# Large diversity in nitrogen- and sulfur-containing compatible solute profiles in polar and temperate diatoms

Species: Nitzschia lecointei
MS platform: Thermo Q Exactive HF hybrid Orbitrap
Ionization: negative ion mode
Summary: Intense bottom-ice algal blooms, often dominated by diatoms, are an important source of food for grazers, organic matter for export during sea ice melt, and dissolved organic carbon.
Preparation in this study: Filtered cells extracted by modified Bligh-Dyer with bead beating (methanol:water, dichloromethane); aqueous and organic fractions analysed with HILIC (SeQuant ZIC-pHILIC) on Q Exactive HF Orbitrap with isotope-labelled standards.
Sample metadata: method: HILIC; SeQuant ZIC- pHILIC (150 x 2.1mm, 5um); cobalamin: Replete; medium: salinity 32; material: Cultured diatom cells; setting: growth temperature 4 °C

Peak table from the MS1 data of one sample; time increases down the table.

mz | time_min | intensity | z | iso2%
96.968 | 16.19 | 1.4e5 | - | -
61.009 | 16.19 | 1.3e5 | - | -
113.035 | 16.19 | 1.1e5 | - | -
228.070 | 16.21 | 9.9e4 | - | -
131.082 | 16.24 | 1.5e5 | - | -
115.075 | 16.24 | 9.2e4 | - | -
117.018 | 16.26 | 1.3e5 | - | -
259.023 | 16.26 | 9.7e4 | - | -
61.002 | 16.30 | 6.9e5 | - | -
143.107 | 16.30 | 1.1e5 | - | -
113.023 | 16.30 | 8.1e4 | - | -
96.056 | 16.32 | 1.6e5 | - | -
119.024 | 16.32 | 1.6e5 | - | -
171.012 | 16.32 | 1.3e5 | - | -
100.039 | 16.32 | 1.2e5 | - | -
127.050 | 16.32 | 1.1e5 | - | -
64.000 | 16.33 | 1.5e5 | - | -
112.998 | 16.33 | 1.4e5 | - | -
116.024 | 16.37 | 1.5e5 | - | -
172.062 | 16.37 | 1.2e5 | - | -
205.073 | 16.37 | 1.2e5 | - | -
183.067 | 16.37 | 1.1e5 | - | -
191.093 | 16.37 | 9.3e4 | - | -
122.967 | 16.37 | 9.0e4 | - | -
61.017 | 16.38 | 5.2e5 | - | -
131.035 | 16.38 | 4.9e5 | - | -
435.222 | 16.38 | 1.3e5 | - | -
66.009 | 16.40 | 5.0e5 | - | -
65.997 | 16.40 | 4.4e5 | - | -
95.024 | 16.40 | 3.9e5 | - | -
110.035 | 16.40 | 3.8e5 | - | -
125.035 | 16.40 | 3.6e5 | - | -
111.055 | 16.40 | 3.3e5 | - | -
111.019 | 16.40 | 2.0e5 | - | -
190.073 | 16.40 | 1.8e5 | - | -
134.071 | 16.40 | 1.7e5 | - | -
172.976 | 16.40 | 1.6e5 | - | -
133.040 | 16.40 | 1.6e5 | - | -
67.029 | 16.40 | 1.4e5 | - | -
84.008 | 16.40 | 1.3e5 | - | -
174.078 | 16.40 | 8.9e4 | - | -
113.035 | 16.41 | 1.2e5 | - | -
60.979 | 16.43 | 2.3e5 | - | -
75.993 | 16.46 | 2.1e5 | - | -
158.934 | 16.49 | 1.1e5 | - | -
90.009 | 16.52 | 2.8e5 | - | -
96.969 | 16.55 | 1.4e5 | - | -
164.046 | 16.58 | 1.1e5 | - | -
184.062 | 16.60 | 1.3e5 | - | -
127.050 | 16.60 | 9.8e4 | - | -
164.082 | 16.62 | 7.8e4 | - | -
227.451 | 16.63 | 1.9e5 | - | -
198.078 | 16.65 | 1.9e5 | - | -
150.030 | 16.65 | 1.4e5 | - | -
148.952 | 16.66 | 9.7e4 | - | -
115.039 | 16.68 | 1.6e5 | - | -
137.940 | 16.68 | 1.5e5 | - | -
249.970 | 16.68 | 9.8e4 | - | -
114.935 | 16.69 | 1.5e5 | - | -
61.004 | 16.71 | 2.9e5 | - | -
101.060 | 16.71 | 1.5e5 | - | -
140.046 | 16.71 | 1.4e5 | - | -
143.107 | 16.71 | 9.2e4 | - | -
61.026 | 16.73 | 3.3e5 | - | -
123.019 | 16.73 | 1.4e5 | - | -
171.012 | 16.73 | 1.2e5 | - | -
177.078 | 16.74 | 2.5e5 | - | -
227.454 | 16.74 | 2.0e5 | - | -
125.035 | 16.74 | 2.0e5 | - | -
202.073 | 16.74 | 1.9e5 | - | -
166.061 | 16.74 | 1.7e5 | - | -
96.056 | 16.74 | 1.6e5 | - | -
135.055 | 16.74 | 1.5e5 | - | -
134.071 | 16.74 | 1.2e5 | - | -
99.008 | 16.74 | 9.1e4 | - | -
137.035 | 16.77 | 1.9e5 | - | -
213.073 | 16.79 | 2.1e5 | - | -
108.039 | 16.80 | 1.4e5 | - | -
173.046 | 16.82 | 2.2e5 | - | -
60.967 | 16.85 | 6.3e5 | - | -
60.957 | 16.85 | 2.9e5 | - | -
237.125 | 16.85 | 1.1e5 | - | -
75.993 | 16.87 | 1.6e5 | - | -
210.078 | 16.87 | 1.1e5 | - | -
84.008 | 16.88 | 1.5e5 | - | -
64.000 | 16.88 | 1.4e5 | - | -
118.040 | 16.90 | 5.1e5 | - | -
187.062 | 16.90 | 2.4e5 | - | -
160.051 | 16.90 | 2.4e5 | - | -
172.062 | 16.90 | 2.3e5 | - | -
89.013 | 16.90 | 2.3e5 | - | -
60.974 | 16.90 | 2.2e5 | - | -
146.072 | 16.90 | 2.0e5 | - | -
227.449 | 16.90 | 1.7e5 | - | -
201.078 | 16.90 | 1.6e5 | - | -
200.094 | 16.90 | 1.6e5 | - | -
152.046 | 16.90 | 1.5e5 | - | -
238.949 | 16.90 | 1.3e5 | - | -
94.029 | 16.90 | 1.2e5 | - | -
199.062 | 16.90 | 1.1e5 | - | -
61.010 | 16.91 | 1.8e5 | - | -
115.075 | 16.91 | 1.3e5 | - | -
91.021 | 16.91 | 1.2e5 | - | -
61.027 | 16.93 | 3.2e5 | - | -
117.018 | 16.93 | 1.6e5 | - | -
72.992 | 16.93 | 1.2e5 | - | -
183.067 | 16.93 | 9.7e4 | - | -
115.039 | 16.96 | 1.1e5 | - | -
61.004 | 16.98 | 2.5e5 | - | -
95.979 | 16.98 | 1.3e5 | - | -
188.954 | 16.98 | 1.2e5 | - | -
137.940 | 16.98 | 1.0e5 | - | -
101.060 | 16.98 | 9.4e4 | - | -
85.028 | 16.99 | 1.2e5 | - | -
113.023 | 16.99 | 9.8e4 | - | -
110.024 | 16.99 | 8.4e4 | - | -
61.115 | 17.01 | 6.8e5 | - | -
60.869 | 17.01 | 6.7e5 | - | -
122.967 | 17.01 | 1.0e5 | - | -
60.979 | 17.03 | 3.5e5 | - | -
133.040 | 17.03 | 2.0e5 | - | -
249.970 | 17.06 | 1.3e5 | - | -
99.008 | 17.06 | 9.6e4 | - | -
61.027 | 17.09 | 3.0e5 | - | -
123.901 | 17.09 | 1.5e5 | - | -
165.040 | 17.09 | 8.1e4 | - | -
61.017 | 17.11 | 7.1e5 | - | -
222.915 | 17.11 | 1.3e5 | - | -
60.973 | 17.12 | 1.7e5 | - | -
61.010 | 17.12 | 1.7e5 | - | -
80.011 | 17.12 | 1.1e5 | - | -
61.017 | 17.14 | 5.0e5 | - | -
191.019 | 17.14 | 1.3e5 | - | -
157.015 | 17.15 | 6.7e5 | - | -
61.004 | 17.15 | 2.5e5 | - | -
91.021 | 17.15 | 1.0e5 | - | -
92.049 | 17.18 | 2.3e5 | - | -
130.040 | 17.20 | 7.0e5 | - | -
118.040 | 17.20 | 7.0e5 | - | -
147.067 | 17.20 | 4.7e5 | - | -
90.009 | 17.20 | 4.0e5 | - | -
189.078 | 17.20 | 3.7e5 | - | -
146.072 | 17.20 | 2.7e5 | - | -
144.056 | 17.20 | 2.6e5 | - | -
160.051 | 17.20 | 2.4e5 | - | -
173.046 | 17.20 | 2.4e5 | - | -
133.040 | 17.20 | 2.1e5 | - | -
227.454 | 17.20 | 1.9e5 | - | -
94.029 | 17.20 | 1.8e5 | - | -
119.060 | 17.20 | 1.1e5 | - | -
158.934 | 17.22 | 1.3e5 | - | -
73.028 | 17.22 | 1.1e5 | - | -
193.073 | 17.22 | 1.0e5 | - | -
280.906 | 17.23 | 1.1e5 | - | -
72.008 | 17.25 | 1.7e5 | - | -
163.062 | 17.26 | 6.7e5 | - | -
171.067 | 17.26 | 5.3e5 | - | -
107.024 | 17.26 | 5.2e5 | - | -
82.040 | 17.26 | 4.8e5 | - | -
123.055 | 17.26 | 4.8e5 | - | -
186.078 | 17.26 | 4.4e5 | - | -
110.035 | 17.26 | 4.0e5 | - | -
93.008 | 17.26 | 4.0e5 | - | -
124.051 | 17.26 | 3.9e5 | - | -
125.035 | 17.26 | 3.3e5 | - | -
177.078 | 17.26 | 3.1e5 | - | -
149.046 | 17.26 | 3.0e5 | - | -
216.089 | 17.26 | 2.7e5 | - | -
202.073 | 17.26 | 2.6e5 | - | -
138.030 | 17.26 | 1.8e5 | - | -
173.083 | 17.26 | 1.6e5 | - | -
150.030 | 17.26 | 1.5e5 | - | -
159.030 | 17.26 | 9.9e4 | - | -
82.029 | 17.28 | 6.3e5 | - | -
99.019 | 17.28 | 2.7e5 | - | -
137.035 | 17.28 | 2.3e5 | - | -
67.029 | 17.28 | 2.1e5 | - | -
112.998 | 17.28 | 1.6e5 | - | -
61.003 | 17.29 | 3.5e5 | - | -
128.034 | 17.29 | 1.9e5 | - | -
60.869 | 17.31 | 5.7e5 | - | -
227.454 | 17.31 | 2.0e5 | - | -
165.040 | 17.31 | 1.4e5 | - | -
95.979 | 17.31 | 1.3e5 | - | -
72.992 | 17.33 | 1.5e5 | - | -
115.075 | 17.33 | 1.3e5 | - | -
136.051 | 17.34 | 7.3e5 | - | -
121.051 | 17.34 | 6.8e5 | - | -
150.066 | 17.34 | 4.6e5 | - | -
111.055 | 17.34 | 3.1e5 | - | -
61.003 | 17.34 | 2.4e5 | - | -
201.078 | 17.34 | 2.3e5 | - | -
174.067 | 17.34 | 1.7e5 | - | -
191.057 | 17.34 | 1.6e5 | - | -
110.024 | 17.34 | 1.4e5 | - | -
133.059 | 17.34 | 1.3e5 | - | -
66.009 | 17.36 | 5.4e5 | - | -
81.045 | 17.36 | 5.4e5 | - | -
65.997 | 17.36 | 3.7e5 | - | -
108.019 | 17.36 | 3.0e5 | - | -
